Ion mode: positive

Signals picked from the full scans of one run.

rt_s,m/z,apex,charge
832,155.965,1.4e1,-
833,113.964,4.6e1,-
833,385.293,1.8e1,-
833,245.875,1.7e1,-
833,155.971,1.2e1,-
834,224.995,1.5e1,-
834,128.948,1.2e1,-
834,140.995,6.2e1,-
834,241.882,5.3e1,-
834,429.321,1.7e1,-
835,505.250,5.6e1,-
835,101.069,2.9e1,-
835,142.989,2.7e1,-
835,125.968,1.7e1,-
835,178.993,1.9e1,-
836,154.968,4.0e1,-
836,539.192,3.0e1,-
836,537.196,2.1e1,-
836,125.972,1.5e1,-
836,490.422,1.1e1,-
836,663.451,1.1e1,-
837,465.259,3.4e1,-
838,137.965,2.5e1,-
838,574.522,1.1e1,-
838,115.966,3.7e1,-
838,138.978,3.0e1,-
838,140.955,2.0e1,-
838,270.091,1.7e1,-
838,506.465,1.0e1,-
839,312.269,2.8e1,-
839,117.964,1.5e1,-
839,128.953,1.3e1,-
839,145.954,3.6e1,-
839,447.247,2.5e1,-
839,541.182,1.5e1,-
839,101.506,1.4e1,-
840,536.514,1.3e1,-
840,284.909,2.1e1,-
840,114.017,1.3e1,-
841,554.567,1.5e1,-
841,608.611,1.2e1,-
841,293.881,1.2e1,-
841,243.887,4.8e1,-
841,115.964,3.5e1,-
841,312.259,1.7e1,-
841,112.966,1.5e1,-
841,239.891,1.3e1,-
841,580.584,1.2e1,-
841,146.974,1.1e1,-
841,149.993,1.1e1,-
842,154.972,4.3e1,-
842,112.517,4.1e1,-
842,195.993,1.8e1,-
842,614.480,1.5e1,-
842,163.992,1.2e1,-
843,137.969,2.4e1,-
843,399.304,2.2e1,-
843,109.519,1.2e1,-
843,100.959,1.1e1,-
844,186.979,3.9e1,-
844,100.011,2.4e1,-
844,453.787,2.0e1,-
844,570.446,1.6e1,-
844,101.962,1.2e1,-
844,188.983,1.0e1,-
845,476.433,1.6e1,-
846,241.885,6.1e1,-
846,101.071,3.6e1,-
846,167.984,1.1e1,-
846,142.991,2.9e1,-
846,482.467,1.2e1,-
847,548.513,1.1e1,-
847,562.521,1.5e1,-
848,213.896,1.1e1,-
848,243.882,4.5e1,-
848,279.229,4.0e1,-
848,574.533,1.1e1,-
848,507.466,1.1e1,-
849,223.990,6.4e1,-
849,532.482,2.0e1,-
850,138.972,2.7e1,-
850,355.283,2.0e1,-
850,564.529,1.3e1,-
850,195.991,1.1e1,-
851,464.424,1.6e1,-
851,140.956,2.1e1,-
851,494.468,1.7e1,-
852,480.459,1.5e1,-
852,478.434,1.7e1,-
852,508.473,1.2e1,-
852,153.953,1.2e1,-
852,454.455,1.1e1,-
853,142.988,2.7e1,-
853,580.581,2.3e1,-
853,245.880,2.3e1,-
853,566.562,1.6e1,-
853,438.407,1.7e1,-
854,145.957,4.2e1,-
854,158.964,3.4e1,-
854,144.984,2.3e1,-
854,506.466,2.2e1,-
854,618.588,1.5e1,-
854,101.967,1.1e1,-
855,443.331,2.4e1,-
855,620.602,1.9e1,-
855,554.577,1.4e1,-
856,115.966,3.4e1,-
856,531.391,2.8e1,-
856,574.524,1.4e1,-
856,241.881,3.9e1,-
856,284.912,2.5e1,-
856,156.990,1.3e1,-
857,154.970,3.5e1,-
857,115.963,2.5e1,-
857,570.458,1.6e1,-
857,224.995,1.4e1,-
857,539.530,1.1e1,-
857,480.461,2.1e1,-
857,575.411,1.4e1,-
857,149.991,1.1e1,-
857,582.592,1.1e1,-
857,285.918,1.0e1,-
858,487.362,3.3e1,-
858,578.564,1.4e1,-
858,101.509,1.2e1,-
858,483.429,1.1e1,-
858,456.446,1.0e1,-
858,112.515,3.2e1,-
858,550.533,2.0e1,-
858,617.409,1.0e1,-
859,524.515,2.0e1,-
859,426.405,1.2e1,-
859,125.971,1.5e1,-
859,518.454,1.1e1,-
859,600.548,1.1e1,-
860,594.590,2.0e1,-
860,540.542,1.9e1,-
860,183.963,1.7e1,-
860,186.982,4.8e1,-
860,510.495,1.6e1,-
860,313.911,1.4e1,-
860,114.011,1.1e1,-
860,147.946,1.1e1,-
861,112.518,3.8e1,-
861,142.993,3.3e1,-
861,622.619,1.8e1,-
862,444.345,1.4e1,-
862,158.969,2.8e1,-
862,520.478,1.4e1,-
862,494.823,1.2e1,-
863,552.537,2.0e1,-
863,140.951,1.2e1,-
863,468.457,2.0e1,-
863,163.990,1.3e1,-
863,125.968,1.2e1,-
863,291.883,1.1e1,-
864,102.089,1.0e1,-
864,443.337,3.6e1,-
864,101.069,2.8e1,-
864,490.427,1.6e1,-
864,574.521,1.4e1,-
864,565.545,1.0e1,-
865,454.435,2.5e1,-
865,452.431,1.7e1,-
865,576.530,1.5e1,-
865,114.016,1.1e1,-
865,243.887,5.1e1,-
865,355.286,2.2e1,-
866,508.483,2.0e1,-
866,618.574,1.7e1,-
866,464.411,1.3e1,-
866,186.979,5.3e1,-
866,466.424,3.0e1,-
866,154.968,3.0e1,-
866,496.489,2.5e1,-
866,137.965,2.2e1,-
866,313.911,1.9e1,-
866,117.961,1.6e1,-
866,156.985,1.2e1,-
866,111.974,1.1e1,-
867,144.983,2.4e1,-
867,538.526,2.0e1,-
867,592.583,1.6e1,-
867,453.785,1.5e1,-
867,552.558,2.2e1,-
867,544.491,1.3e1,-
867,400.306,1.2e1,-
868,580.568,2.5e1,-
868,478.440,2.4e1,-
868,480.460,3.1e1,-
868,142.988,3.1e1,-
868,101.073,2.7e1,-
868,524.511,1.7e1,-
868,505.265,1.6e1,-
869,494.462,2.7e1,-
869,178.986,1.3e1,-
869,494.818,2.5e1,-
869,158.961,2.1e1,-
869,536.522,2.0e1,-
869,541.569,1.2e1,-
869,114.070,1.0e1,-
870,113.965,3.6e1,-
870,466.431,2.8e1,-
870,245.884,2.4e1,-
870,604.593,2.0e1,-
870,496.480,2.9e1,-
870,480.449,2.6e1,-
870,482.463,2.6e1,-
870,538.540,1.8e1,-
870,540.530,1.6e1,-
870,101.010,1.4e1,-
870,560.504,1.3e1,-
870,490.456,1.3e1,-
871,113.016,3.7e1,-
871,478.434,2.3e1,-
871,596.606,1.4e1,-
871,114.013,1.1e1,-
871,581.593,1.1e1,-
871,580.579,2.5e1,-
871,648.639,1.5e1,-
871,440.427,1.1e1,-
872,578.560,3.0e1,-
872,594.605,2.0e1,-
872,156.990,1.6e1,-
872,367.188,1.4e1,-
872,548.517,2.1e1,-
872,546.493,1.6e1,-
872,544.477,1.3e1,-
873,158.966,2.4e1,-
873,508.486,2.7e1,-
873,518.476,1.8e1,-
873,590.574,1.8e1,-
873,558.509,1.5e1,-
874,522.491,2.8e1,1
874,468.446,2.7e1,-
874,530.471,2.1e1,-
874,568.576,1.8e1,-
874,507.455,1.4e1,-
874,101.070,3.2e1,-
874,165.987,2.5e1,-
874,138.973,1.9e1,-
874,117.961,1.4e1,-
874,638.660,1.3e1,-
875,604.579,2.6e1,-
875,636.637,1.4e1,-
875,534.506,2.6e1,-
875,100.011,2.4e1,-
875,540.550,2.4e1,-
875,622.629,1.6e1,-
875,572.519,1.5e1,-
876,245.879,2.7e1,-
876,552.554,2.7e1,-
876,608.610,2.0e1,-
876,137.967,1.9e1,-
876,644.613,1.8e1,-
876,284.911,2.6e1,-
876,606.600,2.4e1,-
876,554.570,2.2e1,-
876,564.558,2.0e1,-
877,465.253,5.7e1,-
877,522.502,2.9e1,-
877,142.989,2.8e1,-
877,311.261,2.5e1,-
877,128.950,1.0e1,-
877,141.957,6.6e1,-
877,674.660,1.3e1,-
877,244.890,1.2e1,-
878,480.457,4.3e1,-
878,564.540,3.2e1,-
878,494.806,1.8e1,-
878,658.606,1.5e1,-
878,141.985,4.4e1,-
878,256.264,3.7e1,-
878,558.497,2.0e1,-
878,574.536,1.8e1,-
878,156.988,1.4e1,-
879,113.015,3.8e1,-
879,509.487,1.7e1,-
879,495.471,1.5e1,-
879,295.894,1.4e1,-
879,467.441,1.0e1,-
879,552.548,3.4e1,-
879,115.966,2.9e1,-
880,183.964,2.5e1,-
880,512.512,1.9e1,-
880,662.648,1.1e1,-
880,447.253,6.4e1,-
880,637.305,4.4e1,1
880,622.617,2.1e1,-
880,630.599,1.8e1,-
880,163.994,1.3e1,-
881,113.963,3.1e1,-
881,566.558,3.0e1,-
881,562.524,2.9e1,-
881,466.432,2.8e1,-
881,540.542,2.5e1,-
881,530.466,2.3e1,-
881,525.517,1.2e1,-
881,550.529,3.2e1,-
881,492.458,3.0e1,-
881,532.471,3.0e1,-
881,478.437,2.4e1,-
881,539.198,2.4e1,3
881,568.573,2.2e1,-
881,659.284,2.0e1,-
881,453.784,1.9e1,-
882,506.465,3.5e1,-
882,519.476,1.6e1,-
882,588.535,1.6e1,-
882,117.965,1.1e1,-
882,110.519,1.1e1,-
882,520.490,2.9e1,-
882,158.967,2.5e1,-
882,526.528,1.9e1,-
882,553.538,1.6e1,-
883,576.542,2.1e1,-
883,313.906,2.0e1,-
883,502.432,1.4e1,-
883,660.644,1.4e1,-
883,555.560,1.3e1,-
883,443.343,1.1e1,-
883,524.520,3.4e1,-
883,648.634,2.4e1,-
883,596.603,2.0e1,-
883,140.952,1.9e1,-
883,270.101,1.6e1,-
884,494.471,4.0e1,-
884,635.627,1.4e1,-
885,313.911,1.8e1,-
885,521.477,1.5e1,-
885,624.629,1.4e1,-
885,565.546,1.2e1,-
885,506.472,4.3e1,-
885,534.489,4.1e1,1
885,522.498,3.5e1,-
885,604.577,2.9e1,-
885,154.976,2.6e1,-
885,644.614,1.7e1,-
885,630.585,1.6e1,-
886,186.981,5.3e1,-
886,518.469,2.8e1,-
886,256.912,2.1e1,-
886,178.993,1.6e1,-
886,117.960,1.3e1,-
886,518.475,3.4e1,-
886,311.258,2.9e1,-
886,560.524,2.3e1,-
886,648.642,2.1e1,-
886,530.478,2.0e1,-
886,469.454,1.6e1,-
887,674.659,1.7e1,-
887,496.484,4.5e1,-
887,492.451,3.6e1,1
887,511.483,1.7e1,-
887,640.588,1.4e1,-
887,272.886,1.4e1,-
887,483.470,1.3e1,-
887,605.586,1.2e1,-
888,113.965,3.8e1,-
888,510.502,3.8e1,-
888,552.544,3.3e1,-
888,594.600,2.7e1,-
888,311.252,2.5e1,-
888,595.594,2.1e1,-
888,616.569,2.1e1,-
888,633.625,1.5e1,-
888,578.553,3.5e1,-
888,588.546,2.2e1,-
889,523.497,2.7e1,-
889,576.546,2.6e1,-
889,468.454,3.4e1,-
889,558.499,2.3e1,1
889,636.646,1.9e1,-
889,469.455,1.8e1,-
889,591.553,1.3e1,-
889,103.960,1.1e1,-
890,580.584,3.1e1,-
890,484.482,2.7e1,-
890,506.254,1.8e1,-
890,507.268,1.5e1,-
890,567.552,1.5e1,-
891,532.487,3.8e1,-
891,480.453,3.6e1,-
891,560.516,3.3e1,1
891,165.990,2.7e1,-
891,504.460,2.5e1,1
891,509.497,2.4e1,-
891,581.569,1.7e1,-
891,156.991,1.5e1,-
891,508.484,4.7e1,-
891,452.422,1.5e1,-
891,502.435,1.4e1,-
891,541.545,1.3e1,-
891,100.959,1.1e1,-
892,534.499,5.6e1,-
892,538.528,3.6e1,-
892,245.875,3.2e1,-
892,509.485,2.7e1,-
892,610.618,2.4e1,-
892,664.658,1.8e1,1
